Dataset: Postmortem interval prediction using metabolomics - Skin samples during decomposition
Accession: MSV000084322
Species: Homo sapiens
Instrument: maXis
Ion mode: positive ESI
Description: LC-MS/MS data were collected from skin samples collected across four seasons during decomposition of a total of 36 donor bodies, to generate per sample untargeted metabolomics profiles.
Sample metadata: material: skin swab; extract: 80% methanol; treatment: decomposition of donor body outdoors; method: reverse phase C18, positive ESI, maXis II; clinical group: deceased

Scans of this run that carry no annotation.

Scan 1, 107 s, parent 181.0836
idx	m/z	int
1	181.082	100
2	163.146	10
3	154.069	8
4	121.051	10
5	99.044	7

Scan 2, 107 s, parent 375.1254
idx	m/z	int
1	375.128	100
2	345.995	11
3	303.121	8
4	275.043	11
5	273.074	23
6	246.830	10
7	246.123	7
8	244.093	10
9	214.077	14
10	204.070	17
11	148.984	15
12	116.061	14
13	105.039	18

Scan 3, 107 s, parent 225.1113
idx	m/z	int
1	209.156	53
2	167.030	41
3	163.069	100
4	151.077	40
5	99.943	60

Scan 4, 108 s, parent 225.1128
idx	m/z	int
1	225.111	100
2	209.146	11
3	207.093	11
4	201.979	11
5	201.001	10
6	107.085	9

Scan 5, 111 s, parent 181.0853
idx	m/z	int
1	181.083	100
2	165.059	18
3	159.977	15
4	159.956	8
5	134.016	8
6	120.086	12
7	111.111	15
8	105.037	12
9	81.094	4

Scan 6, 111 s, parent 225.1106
idx	m/z	int
1	225.111	100
2	217.818	9
3	215.010	8
4	209.152	10
5	100.095	11

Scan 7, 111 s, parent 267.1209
idx	m/z	int
1	265.145	77
2	265.089	35
3	261.061	72
4	251.203	60
5	251.129	72
6	250.123	41
7	249.147	71
8	247.222	60
9	221.054	71
10	209.073	77
11	206.093	78
12	177.138	35
13	155.106	65
14	137.068	77
15	115.070	100
16	105.064	74

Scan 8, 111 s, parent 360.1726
idx	m/z	int
1	337.044	10
2	326.136	6
3	315.087	9
4	315.038	8
5	314.125	6
6	307.127	9
7	277.102	12
8	268.261	7
9	265.108	9
10	261.112	11
11	255.086	6
12	241.145	7
13	231.113	6
14	223.062	7
15	221.123	7
16	201.095	8
17	199.070	10
18	196.002	7
19	191.113	8
20	183.059	9
21	182.102	15
22	181.047	6
23	164.063	8
24	163.074	100
25	163.051	16
26	137.058	8
27	106.036	11
28	105.033	26

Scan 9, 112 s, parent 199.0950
idx	m/z	int
1	199.094	100
2	181.083	6
3	181.042	9
4	176.980	6
5	170.081	8
6	158.071	6
7	157.089	4
8	113.950	3
9	105.030	6

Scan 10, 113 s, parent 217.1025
idx	m/z	int
1	217.106	77
2	215.029	16
3	215.004	16
4	200.149	11
5	196.996	17
6	185.051	14
7	184.101	19
8	183.101	100
9	182.981	19
10	181.092	17
11	176.059	27
12	170.146	22
13	165.017	22
14	152.060	28
15	145.091	22
16	144.085	46
17	137.088	16
18	115.997	18
19	105.037	58

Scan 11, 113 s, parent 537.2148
idx	m/z	int
1	535.188	14
2	338.112	14
3	337.105	100
4	337.021	5
5	223.095	6
6	194.116	4

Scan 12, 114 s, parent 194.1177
idx	m/z	int
1	178.103	20
2	106.068	23
3	105.070	100
4	99.086	40
5	99.056	18
